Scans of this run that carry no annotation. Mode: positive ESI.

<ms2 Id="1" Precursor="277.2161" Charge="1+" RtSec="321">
<mass_to_charge>67.0549 79.0547 81.0704 93.0703 95.0859 107.0858 109.1014 121.1012 135.1168 149.1324</mass_to_charge>
<I>246 592 354 999 274 649 168 640 650 280</I>
</ms2>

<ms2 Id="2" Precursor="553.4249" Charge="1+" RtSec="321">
<mass_to_charge>67.0548 81.0703 95.0859 107.0857 119.0857 133.1013 145.1011 157.1009 171.1166 185.1325</mass_to_charge>
<I>597 845 999 581 545 539 595 521 610 611</I>
</ms2>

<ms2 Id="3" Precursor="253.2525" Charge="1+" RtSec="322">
<mass_to_charge>57.0706 67.0549 69.0705 71.0862 81.0704 83.0861 85.1017 95.0860 109.1015 123.1170</mass_to_charge>
<I>828 264 160 999 610 162 253 526 216 150</I>
</ms2>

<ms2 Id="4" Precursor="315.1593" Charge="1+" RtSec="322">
<mass_to_charge>185.0961 187.0753 199.0754 212.0831 213.0912 214.0946 255.1380 256.1409 257.1170 283.1333</mass_to_charge>
<I>71 45 118 35 999 84 497 58 31 63</I>
</ms2>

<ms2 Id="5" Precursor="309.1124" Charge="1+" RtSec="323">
<mass_to_charge>121.0650 135.0442 221.0962 248.0832 249.0907 250.0987 276.0781 277.0820 291.1015 309.1122</mass_to_charge>
<I>202 269 288 123 101 330 999 110 539 989</I>
</ms2>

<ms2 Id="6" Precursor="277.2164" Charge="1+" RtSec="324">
<mass_to_charge>67.0549 69.0705 79.0548 81.0704 93.0703 95.0860 107.0859 121.1014 135.1169 149.1325</mass_to_charge>
<I>308 200 527 398 999 312 637 539 526 270</I>
</ms2>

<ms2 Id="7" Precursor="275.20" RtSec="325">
<mass_to_charge>81.0704 91.0546 93.0703 105.0702 107.0858 119.0857 133.1012 145.1012 147.1169 275.2001</mass_to_charge>
<I>407 442 285 834 284 726 999 299 807 910</I>
</ms2>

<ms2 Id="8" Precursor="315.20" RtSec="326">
<mass_to_charge>159.0803 169.1011 185.0959 187.1117 195.1167 199.0752 213.0908 214.0941 255.1377 283.1327</mass_to_charge>
<I>81 247 190 108 64 130 999 93 524 69</I>
</ms2>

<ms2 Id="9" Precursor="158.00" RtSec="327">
<mass_to_charge>55.9353 74.9383 76.9338 78.9978 97.0083 106.9926 115.9647 117.9601 125.0030 128.9512</mass_to_charge>
<I>70 165 72 176 301 928 441 220 999 84</I>
</ms2>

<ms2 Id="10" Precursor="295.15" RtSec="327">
<mass_to_charge>138.0678 153.0914 179.0708 181.0865 207.1022 210.0528 218.1304 225.0763 226.0799 249.1489</mass_to_charge>
<I>30 58 126 53 39 316 26 999 58 42</I>
</ms2>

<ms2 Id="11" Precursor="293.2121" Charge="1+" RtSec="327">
<mass_to_charge>67.0551 81.0707 93.0707 95.0863 107.0862 111.0448 121.1018 133.1018 219.1751 293.2115</mass_to_charge>
<I>716 999 702 883 733 616 631 590 633 710</I>
</ms2>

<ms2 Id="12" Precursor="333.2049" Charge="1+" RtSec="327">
<mass_to_charge>60.0454 74.0609 76.0649 312.6848 333.2056</mass_to_charge>
<I>71 401 58 49 999</I>
</ms2>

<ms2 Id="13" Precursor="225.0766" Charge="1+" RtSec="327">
<mass_to_charge>138.0681 153.0915 165.0553 179.0708 180.0422 192.0422 195.0660 210.0529 211.0563 225.0764</mass_to_charge>
<I>102 107 115 260 96 138 66 999 64 459</I>
</ms2>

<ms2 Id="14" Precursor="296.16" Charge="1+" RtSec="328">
<mass_to_charge>153.0915 179.0709 181.0866 183.0659 207.1021 210.0530 211.0563 225.0764 226.0798 249.1494</mass_to_charge>
<I>65 143 51 34 44 355 70 999 242 36</I>
</ms2>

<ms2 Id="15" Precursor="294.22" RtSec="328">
<mass_to_charge>67.0550 81.0707 95.0862 107.0858 153.0912 179.0706 207.1019 210.0526 223.0604 225.0761</mass_to_charge>
<I>48 69 47 46 69 125 48 330 50 999</I>
</ms2>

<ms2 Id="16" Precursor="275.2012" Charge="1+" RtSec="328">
<mass_to_charge>67.0548 81.0704 91.0546 93.0702 105.0701 107.0858 119.0856 133.1012 147.1169 275.2003</mass_to_charge>
<I>335 631 480 356 803 385 749 999 631 876</I>
</ms2>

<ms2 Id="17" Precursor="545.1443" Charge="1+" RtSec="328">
<mass_to_charge>427.0807 429.0996 441.0989 445.0915 456.0837 459.1071 460.1119 470.0992 471.1071 487.1019</mass_to_charge>
<I>291 239 137 317 197 999 220 211 412 582</I>
</ms2>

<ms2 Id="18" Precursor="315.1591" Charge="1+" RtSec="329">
<mass_to_charge>171.0804 185.0961 187.0753 199.0753 213.0909 214.0943 255.1378 256.1413 283.1330</mass_to_charge>
<I>39 69 39 115 999 78 502 48 62</I>
</ms2>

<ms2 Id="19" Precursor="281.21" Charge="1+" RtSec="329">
<mass_to_charge>67.0548 69.0705 71.0861 81.0703 82.0737 91.0545 95.0859 96.0893 99.0808 109.1013</mass_to_charge>
<I>415 202 999 596 212 176 467 188 520 189</I>
</ms2>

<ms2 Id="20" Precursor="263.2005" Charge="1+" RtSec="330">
<mass_to_charge>71.0861 81.0703 93.0703 95.0859 99.0808 107.0858 121.1013 135.1169 165.1274 263.2007</mass_to_charge>
<I>999 152 213 154 562 173 157 145 236 155</I>
</ms2>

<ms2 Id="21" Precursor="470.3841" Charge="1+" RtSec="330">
<mass_to_charge>60.0451 67.0548 69.0704 74.0606 81.0704 95.0859 198.1487 216.1593 280.2633 298.2737</mass_to_charge>
<I>999 87 90 78 116 117 264 516 180 99</I>
</ms2>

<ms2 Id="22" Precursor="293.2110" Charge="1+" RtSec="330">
<mass_to_charge>55.0185 55.0549 67.0548 81.0703 93.0704 95.0496 95.0859 125.0961 149.0961 151.1116</mass_to_charge>
<I>984 721 499 662 438 619 573 999 391 443</I>
</ms2>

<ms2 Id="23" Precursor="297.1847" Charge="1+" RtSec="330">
<mass_to_charge>69.0341 95.0858 111.0806 147.0803 185.0958 187.1117 211.1115 225.1271 237.1273 279.1740</mass_to_charge>
<I>235 145 339 175 191 132 999 245 198 139</I>
</ms2>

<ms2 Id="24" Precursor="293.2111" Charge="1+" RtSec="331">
<mass_to_charge>55.0186 55.0549 67.0548 69.0705 81.0704 93.0703 95.0495 95.0859 125.0962 225.0756</mass_to_charge>
<I>999 749 574 431 751 476 686 508 869 506</I>
</ms2>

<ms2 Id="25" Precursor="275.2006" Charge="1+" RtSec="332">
<mass_to_charge>67.0549 81.0704 91.0546 93.0703 105.0702 107.0859 119.0857 133.1013 147.1168 275.2003</mass_to_charge>
<I>381 519 470 408 959 380 978 999 819 976</I>
</ms2>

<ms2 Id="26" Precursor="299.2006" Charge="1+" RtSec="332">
<mass_to_charge>173.0961 185.0960 187.1116 197.0961 199.1115 201.1274 211.1117 213.1273 225.1271 281.1896</mass_to_charge>
<I>558 153 466 145 325 203 644 999 249 257</I>
</ms2>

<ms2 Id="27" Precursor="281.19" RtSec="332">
<mass_to_charge>71.0861 95.0859 109.1014 173.0960 187.1117 197.0960 211.1116 225.1273 239.1430 281.1897</mass_to_charge>
<I>406 521 478 460 378 356 999 698 297 706</I>
</ms2>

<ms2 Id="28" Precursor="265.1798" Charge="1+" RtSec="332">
<mass_to_charge>67.0548 69.0705 81.0704 95.0859 101.0237 107.0858 109.1014 167.0701 194.0937 265.1796</mass_to_charge>
<I>152 94 179 194 74 85 92 70 210 999</I>
</ms2>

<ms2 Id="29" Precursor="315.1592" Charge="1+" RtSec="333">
<mass_to_charge>171.0805 185.0960 187.0752 199.0753 212.0828 213.0909 214.0942 255.1378 256.1407 283.1328</mass_to_charge>
<I>29 74 49 126 31 999 82 490 49 61</I>
</ms2>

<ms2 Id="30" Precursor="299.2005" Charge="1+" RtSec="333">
<mass_to_charge>173.0960 187.1116 199.1117 201.1275 211.1116 212.1153 213.1273 214.1306 225.1272 281.1898</mass_to_charge>
<I>539 460 363 177 534 179 999 284 220 244</I>
</ms2>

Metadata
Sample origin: Euphorbiaceae
Mass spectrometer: Q-Exactive Plus
Preparation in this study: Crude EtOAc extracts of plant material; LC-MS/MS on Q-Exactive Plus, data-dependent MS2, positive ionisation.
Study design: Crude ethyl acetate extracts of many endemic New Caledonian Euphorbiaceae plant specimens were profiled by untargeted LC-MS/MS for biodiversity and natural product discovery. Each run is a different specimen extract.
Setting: New Caledonia
Material: plant crude extract
Extract: ethyl acetate
Method: Q-Exactive Plus, ddMS2, positive mode
Study: New Caledonian Euphorbiaceae part2
MassIVE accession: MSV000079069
